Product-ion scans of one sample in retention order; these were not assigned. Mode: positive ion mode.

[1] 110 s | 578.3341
#m/z|RelativeIntensity
578.3373|100
88.1133|32
435.1680|14
102.1289|13
379.1035|4
229.0018|4
561.2687|4
491.2340|3
113.0963|3
558.9290|2
491.2131|1
291.1438|1
133.0663|1
449.1579|1
379.1477|1

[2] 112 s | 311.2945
#m/z|RelativeIntensity
220.1796|100
276.1942|22
191.1769|22
219.1740|17
293.2434|15
276.2370|15
83.0877|12
259.1611|11
135.1237|10
151.1508|9
163.1514|9
149.1327|8
294.1819|8
293.2216|8
221.1235|7
81.0760|6
123.1171|4
109.1004|4
164.1154|3
95.0840|2

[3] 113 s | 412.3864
#m/z|RelativeIntensity
412.3915|100
59.0629|66
325.2845|23
395.2927|23
377.2532|10
88.1119|9
395.2663|6
374.3053|6
100.1087|5
395.3407|4
274.9331|3
395.0699|2
321.1806|2

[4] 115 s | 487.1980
#m/z|RelativeIntensity
487.2021|100
219.0533|12
353.1315|8
157.0568|2
353.1144|2

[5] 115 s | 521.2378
#m/z|RelativeIntensity
465.1807|100
510.3574|62
473.2616|61
259.0138|55
213.0505|45
184.0735|31
492.3528|25
104.1093|14
409.1753|13
377.2678|11
355.2782|11
147.0228|9
117.0095|9

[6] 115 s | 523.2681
#m/z|RelativeIntensity
523.2711|100
59.0627|26
235.1501|2
467.1744|2
331.1549|1

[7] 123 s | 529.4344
#m/z|RelativeIntensity
529.4400|100
329.2090|25
330.2061|15
512.4159|9
328.2042|9
473.1435|7
492.3490|6
89.0616|5
133.0858|5
512.1968|4
499.7973|4
135.0929|4
134.0887|3
104.1074|3
511.1949|3
445.2054|3
327.2064|3
59.0631|3
90.0675|2
178.1184|2
180.1171|2
91.0662|2

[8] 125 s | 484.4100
#m/z|RelativeIntensity
484.4103|100
285.1810|29
284.1796|27
467.3850|19
283.1753|13
133.0859|8
89.0611|7
134.0902|4
177.1107|4
178.1152|3
135.0900|3
90.0644|2
179.1169|1
285.0489|1
467.1294|1
240.1522|1
195.1219|1
482.8698|1
91.0637|1
466.3791|1
283.0449|1
197.1269|1

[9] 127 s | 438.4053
#m/z|RelativeIntensity
239.1497|100
421.3534|43
133.0865|27
89.0614|18
177.1122|8
195.1226|4
151.0967|3

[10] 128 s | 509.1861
#m/z|RelativeIntensity
509.1838|100
453.1187|24
223.0503|22
436.1616|21
397.0581|15
378.0891|7
335.1736|6
380.1012|6
379.0995|6
435.1584|5
492.2269|5
321.0229|5
279.1082|3
247.0053|3
262.9993|2
251.0443|2
88.1175|2
241.0691|2
457.7043|2
453.1424|2
147.1173|1
141.0703|1

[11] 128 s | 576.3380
#m/z|RelativeIntensity
88.1135|100
531.2709|55
119.0863|24
263.1288|10
397.1959|10
133.0648|6
433.1485|5
411.1755|5

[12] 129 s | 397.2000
#m/z|RelativeIntensity
397.2026|100
119.0857|73
133.0721|9
199.1075|5
263.1241|4
107.0868|4
55.0559|4
256.9672|3

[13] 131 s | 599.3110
#m/z|RelativeIntensity
599.3121|100
531.2743|94
119.0863|21
69.0472|12
397.1976|8
263.1290|8
582.2551|7
411.1762|6
133.0636|6
219.1773|5
537.1805|5
493.1758|4
495.1688|4
477.1585|3
307.1168|3
451.1668|3
495.1389|2
111.0926|2

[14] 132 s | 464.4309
#m/z|RelativeIntensity
88.1132|100
464.4268|87
171.1374|19
372.1016|8
361.2230|6
281.0441|5
141.1735|5
223.0664|4
282.0501|3
149.0202|2

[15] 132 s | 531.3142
#m/z|RelativeIntensity
119.0865|100
133.0652|18
411.1801|12
397.2015|11
263.1266|7
307.1166|7
235.1473|4
243.1030|3

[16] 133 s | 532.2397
#m/z|RelativeIntensity
119.0861|100
120.0884|34
133.0647|20
398.2019|12
134.0693|8
412.1857|8
263.1282|7
411.1778|5
473.2614|5
308.1206|4
264.1261|4
397.1917|4
397.2072|4
307.1291|3
235.1483|3
307.1158|3
91.0556|3
261.1204|3
243.0960|3
278.1069|2
117.0687|2
244.1056|2

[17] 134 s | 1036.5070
#m/z|RelativeIntensity
531.2724|100
548.2988|38
1036.5099|31
397.1996|5
119.0868|4
411.1841|3
307.1166|2

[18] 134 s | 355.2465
#m/z|RelativeIntensity
295.1938|100
313.2046|37
296.1952|4
331.2178|3

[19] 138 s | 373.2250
#m/z|RelativeIntensity
295.1931|100
271.9391|36
313.2046|29
356.1095|26
355.2194|18
289.9478|9

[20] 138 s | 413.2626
#m/z|RelativeIntensity
413.2656|100
295.1934|35
313.2041|15
372.1925|9
353.2323|8
355.2230|7
133.0664|5
372.2320|4
59.0634|4
301.1423|3
171.0045|2
353.1448|2
354.2476|1
163.1623|1

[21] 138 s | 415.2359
#m/z|RelativeIntensity
295.1938|100
313.2054|40
355.2188|24
296.1980|10
373.2243|8
119.0843|5
331.2188|5
355.2505|3
314.2097|3
294.2600|2

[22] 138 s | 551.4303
#m/z|RelativeIntensity
534.2900|100
295.1956|62
551.4301|47
313.2047|35
119.0854|26
120.0887|12
237.1627|12
310.1358|10
279.1223|7
414.1930|7
238.1628|7
133.0646|7
309.1396|5
414.2092|5
129.0542|5
331.2222|4
399.2147|4
135.0779|3
413.1953|3
400.2145|3
478.1831|3
477.1806|3

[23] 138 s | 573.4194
#m/z|RelativeIntensity
453.1859|100
471.1941|65
513.1959|26
384.3166|23
317.1807|11
383.3199|11
411.3523|10
412.3416|6
256.9676|5
472.1923|5
513.2403|4
465.3939|4
531.1788|3
127.1096|3
472.1569|3
383.2878|3
355.2878|3
454.1847|2

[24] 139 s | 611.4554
#m/z|RelativeIntensity
295.1941|100
551.4327|85
313.2038|43
569.4498|20
355.2159|17
373.2196|7
611.4619|6
491.1893|6
356.0800|4
331.2153|4
549.3570|3
437.2079|3
551.3187|2

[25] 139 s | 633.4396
#m/z|RelativeIntensity
573.4135|100
591.4231|28
377.1945|16
355.2805|11
453.1783|6
574.4164|5
631.4426|3
592.3768|3
573.3091|3
256.9757|3
471.1855|3
102.1252|2
513.2037|2
395.2036|2
616.1621|2
609.4576|2
573.2678|2

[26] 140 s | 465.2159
#m/z|RelativeIntensity
235.1478|100
331.1469|92
220.1232|40
465.2175|20
223.1462|19
237.1629|16
281.1080|10
225.0668|10
421.0072|8
119.0859|7
197.0730|7
301.2098|7
313.1365|6
299.1165|6
131.0868|5
383.2180|4
222.1387|4
234.1458|4
339.0000|3
259.0149|3
404.9986|3
251.1456|3

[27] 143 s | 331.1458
#m/z|RelativeIntensity
220.1242|100
331.1440|98
235.1503|58
271.9411|21
219.1115|15
91.0566|13
223.1537|13
149.0213|12
221.1416|11
234.1399|11
205.0879|11
225.0697|11
92.0595|10
147.0839|7
206.0899|7
240.0786|6
236.1129|6
150.0262|6
195.1137|5
251.1628|4
233.1329|4
145.1066|3

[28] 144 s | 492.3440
#m/z|RelativeIntensity
492.3455|100
475.2939|15
363.1702|14
433.2770|8
307.1141|6
419.2282|5
419.2446|4
181.0253|2
163.0138|2
251.0421|2
475.3728|1
102.1259|1
328.9816|1
325.2065|1
297.2768|1
125.0015|1
86.0975|1
253.2569|1
387.0230|1
166.0741|1
369.0152|1
88.1146|1

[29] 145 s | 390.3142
#m/z|RelativeIntensity
355.2839|100
229.1793|30
201.1478|28
390.3144|20
336.3247|11
373.2939|7
319.2951|7
127.1118|6
155.1455|5
229.1410|4
355.2495|4
263.2390|4
337.2996|3
373.2151|3
57.0734|3
271.9475|3
95.0860|2
373.3152|2

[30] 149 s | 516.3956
#m/z|RelativeIntensity
355.2837|100
327.2521|59
127.1117|7
155.1430|4

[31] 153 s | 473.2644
#m/z|RelativeIntensity
473.2628|100
59.0619|32
315.2280|10
350.9149|4
293.2290|4
366.9044|2
353.2546|2

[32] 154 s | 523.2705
#m/z|RelativeIntensity
523.2708|100
59.0621|22
482.1771|18
331.1505|13
235.1525|10
403.2081|8
220.1239|7
482.1615|7
403.2387|6
374.9337|6

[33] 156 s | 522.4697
#m/z|RelativeIntensity
88.1140|100
379.0952|25
356.2807|24
378.2645|19
349.2210|18
449.1366|14
378.0873|13
393.0811|6

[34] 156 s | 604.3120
#m/z|RelativeIntensity
604.3074|100
531.2579|52
119.0849|26
156.1083|20
74.1003|6

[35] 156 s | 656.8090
#m/z|RelativeIntensity
639.3110|100
583.2485|38
637.3036|35
581.2407|16
527.1837|9
582.2468|9
656.8084|8
526.1834|5
525.1808|5
654.3301|4
638.3068|2
393.0862|2

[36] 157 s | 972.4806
#m/z|RelativeIntensity
637.3044|100
654.3307|29
972.4810|19
581.2420|14

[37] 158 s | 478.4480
#m/z|RelativeIntensity
478.4412|100
88.1136|92

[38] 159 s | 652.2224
#m/z|RelativeIntensity
635.2852|100
644.3220|9
643.3047|7
579.2237|7
523.1730|5
643.3412|4
635.3441|4

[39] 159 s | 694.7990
#m/z|RelativeIntensity
637.3022|100
579.5324|90
694.8005|83
686.2902|54
581.2358|42
656.2849|22
677.3998|14
665.2794|9
654.3257|8
525.1789|7
413.2665|6
547.1117|6
407.2513|5
393.0877|5
658.2532|5
253.2496|4

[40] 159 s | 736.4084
#m/z|RelativeIntensity
736.4081|100
100.1138|13
714.2647|4
706.2585|3
684.2751|2
637.3014|2
697.7891|1

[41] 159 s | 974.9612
#m/z|RelativeIntensity
637.3030|100
659.2853|69
974.9578|60
654.3303|16
581.2388|14
638.3043|13
639.3116|9
640.3170|4
966.4382|4
655.3317|3
656.3353|2

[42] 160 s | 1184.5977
#m/z|RelativeIntensity
531.2744|100
1184.5986|42
548.2997|13
397.2018|5
637.3041|5
411.1802|2
119.0856|2

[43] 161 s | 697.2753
#m/z|RelativeIntensity
637.3040|100
581.2415|37
638.3094|8
525.1799|8
659.2866|5
697.2817|5
582.2454|3
59.0632|3

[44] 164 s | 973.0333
#m/z|RelativeIntensity
637.3034|100
638.3073|45
654.3311|27
581.2449|16
655.3304|13
582.2426|4
525.1809|4

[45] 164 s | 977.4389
#m/z|RelativeIntensity
659.2867|100
977.4348|74
933.2454|16
637.3268|12
661.3139|10
637.2919|5
695.3735|4
917.4528|4
696.3731|3
369.3147|2
341.2468|2

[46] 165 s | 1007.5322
#m/z|RelativeIntensity
369.2940|100
370.3006|71
371.3036|40
637.2980|35
724.4086|20
947.5454|17
638.3093|14
553.2440|13
947.4868|13
947.5091|13
695.3682|12
655.3391|11
724.3790|9
1007.5324|8
945.4088|8
738.4136|7
370.3297|6
990.6409|6
725.4117|5
726.4279|4
715.2158|4
88.1133|3

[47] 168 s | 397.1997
#m/z|RelativeIntensity
119.0862|100
256.9640|49
338.9722|33
263.1328|28
216.9484|19
311.9311|18
135.0788|15
292.9213|13
145.0983|9
274.9809|8
133.0630|6
95.0511|2
83.0539|2

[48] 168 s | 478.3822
#m/z|RelativeIntensity
88.1134|100
443.3306|20
461.3549|7
460.1855|7
59.0647|5

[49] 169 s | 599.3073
#m/z|RelativeIntensity
531.2739|100
599.3080|60
119.0861|21
69.0468|20
263.1300|10
397.2016|10
307.1200|6
543.0817|5
411.1853|4
133.0661|4
411.1707|3
235.1638|2

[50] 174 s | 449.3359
#m/z|RelativeIntensity
449.3368|100
59.0624|76
256.9617|8
238.9530|8
344.9405|7
404.9703|6
388.9543|6
432.2920|5
405.0346|5
212.9691|4
300.9624|3
241.0109|3
283.1510|2
264.8725|2
125.1087|2
367.2413|2
149.0431|2

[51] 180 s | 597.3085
#m/z|RelativeIntensity
597.3058|100
455.1346|27
59.0629|19
537.2872|13
403.2020|6
595.3954|4
537.2700|2
372.9403|2
269.1332|1
60.0668|1
579.1141|1
456.9199|1
360.9397|1

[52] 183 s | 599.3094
#m/z|RelativeIntensity
531.2714|100
599.3135|55
119.0840|20
69.0473|18
263.1255|9
543.0829|6
69.0592|4
397.1889|4
538.9597|4
411.1902|4
397.2007|4
133.0660|3
493.1772|3
582.4180|3
495.2025|2
219.1697|2

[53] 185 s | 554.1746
#m/z|RelativeIntensity
371.1015|100
355.0697|65
223.0631|31
281.0481|21
266.9974|18
554.1736|16
207.0325|9
297.0856|8
537.1470|8
285.0067|6
420.1895|6
225.0452|5
341.0200|5
299.0600|4
519.1387|4
268.9847|3
429.0844|3
73.0484|2
503.1023|2

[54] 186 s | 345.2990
#m/z|RelativeIntensity
328.0788|100
262.9804|69
104.9926|20
181.0171|16
199.0305|12
253.2448|10
98.9841|9
59.0630|8
230.1052|7
199.0217|6
327.2569|4
230.1234|3
174.9898|3
130.9298|2

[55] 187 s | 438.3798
#m/z|RelativeIntensity
239.1475|100
438.3758|96
421.3537|80
89.0610|13
133.0821|12
436.8270|8
403.3138|7
397.2964|7
177.1106|7
421.3796|6
257.9738|6
256.9721|6
59.0706|4
341.2609|3
133.0903|3

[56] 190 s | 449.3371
#m/z|RelativeIntensity
367.2806|100
389.2622|32
59.0633|11
104.9919|9
449.3365|9
315.2242|7
407.2685|3
407.2519|3

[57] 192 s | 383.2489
#m/z|RelativeIntensity
323.2256|100
341.2358|33
383.2546|23
324.2321|4
359.2471|2

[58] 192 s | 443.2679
#m/z|RelativeIntensity
323.2246|100
309.2080|48
443.2704|47
341.2362|38
383.2486|34
327.2201|10
324.2264|4
401.2698|4
401.2462|2

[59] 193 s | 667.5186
#m/z|RelativeIntensity
667.5152|100
323.2265|42
607.4968|41
341.2341|15
309.2093|12
383.2489|7
625.5040|6
327.2256|5
665.3917|1

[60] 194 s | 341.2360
#m/z|RelativeIntensity
323.2256|100
341.2367|44
152.0616|4
323.2632|3

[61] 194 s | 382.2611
#m/z|RelativeIntensity
323.2257|100
382.2629|25
341.2462|19
324.2348|6
341.2324|5

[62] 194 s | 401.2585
#m/z|RelativeIntensity
323.2234|100
341.2324|46
383.2402|22
59.0643|17
149.0216|7
341.0929|5

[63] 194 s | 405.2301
#m/z|RelativeIntensity
405.2287|100
323.2232|59
341.2379|17
359.2485|11
364.2494|11
230.2037|7
237.2320|3
59.0645|2

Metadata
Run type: pooled QC
Method: positive mode
Data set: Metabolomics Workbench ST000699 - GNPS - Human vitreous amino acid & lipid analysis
